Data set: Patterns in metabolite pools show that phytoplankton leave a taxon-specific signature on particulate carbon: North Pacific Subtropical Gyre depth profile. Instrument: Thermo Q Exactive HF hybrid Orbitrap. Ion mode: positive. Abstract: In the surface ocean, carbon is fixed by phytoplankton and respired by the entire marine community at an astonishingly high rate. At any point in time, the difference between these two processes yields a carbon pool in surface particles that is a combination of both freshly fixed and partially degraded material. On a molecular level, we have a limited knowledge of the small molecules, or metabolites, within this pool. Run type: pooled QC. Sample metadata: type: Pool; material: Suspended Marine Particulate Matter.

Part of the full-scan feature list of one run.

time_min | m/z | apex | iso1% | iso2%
0.21 | 171.102 | 3.1e4 | - | -
0.21 | 134.081 | 2.3e4 | - | -
0.21 | 144.110 | 1.9e4 | - | -
0.21 | 186.118 | 1.8e4 | - | -
0.22 | 185.154 | 7.5e4 | - | -
0.22 | 114.055 | 7.1e4 | - | -
0.22 | 519.140 | 6.4e4 | 37 | -
0.22 | 135.081 | 4.8e4 | - | -
0.22 | 162.969 | 4.0e4 | - | -
0.22 | 157.086 | 3.9e4 | - | -
0.22 | 115.123 | 2.9e4 | - | -
0.22 | 108.081 | 2.5e4 | - | -
0.22 | 151.112 | 7.2e4 | - | -
0.22 | 251.164 | 2.7e4 | - | -
0.22 | 160.072 | 2.6e4 | - | -
0.22 | 203.143 | 2.6e4 | - | -
0.22 | 200.173 | 2.3e4 | - | -
0.22 | 237.221 | 2.1e4 | - | -
0.22 | 110.105 | 2.0e4 | - | -
0.22 | 156.102 | 1.9e4 | - | -
0.23 | 161.096 | 8.7e4 | - | -
0.23 | 153.066 | 3.4e4 | - | -
0.23 | 298.042 | 1.9e4 | - | -
0.24 | 139.076 | 8.2e4 | - | -
0.24 | 116.107 | 7.2e4 | - | -
0.24 | 151.098 | 6.4e4 | - | -
0.24 | 177.114 | 2.4e4 | - | -
0.24 | 189.087 | 1.9e4 | - | -
0.24 | 117.022 | 1.9e4 | - | -
0.24 | 109.040 | 1.8e4 | - | -
0.24 | 123.092 | 5.3e4 | - | -
0.24 | 144.138 | 3.9e4 | - | -
0.24 | 206.141 | 3.6e4 | - | -
0.24 | 179.107 | 2.9e4 | - | -
0.24 | 167.070 | 2.0e4 | - | -
0.25 | 185.115 | 2.1e5 | - | -
0.25 | 199.170 | 1.4e5 | - | -
0.25 | 152.118 | 1.1e5 | - | -
0.25 | 141.091 | 1.0e5 | - | -
0.25 | 181.109 | 9.2e4 | - | -
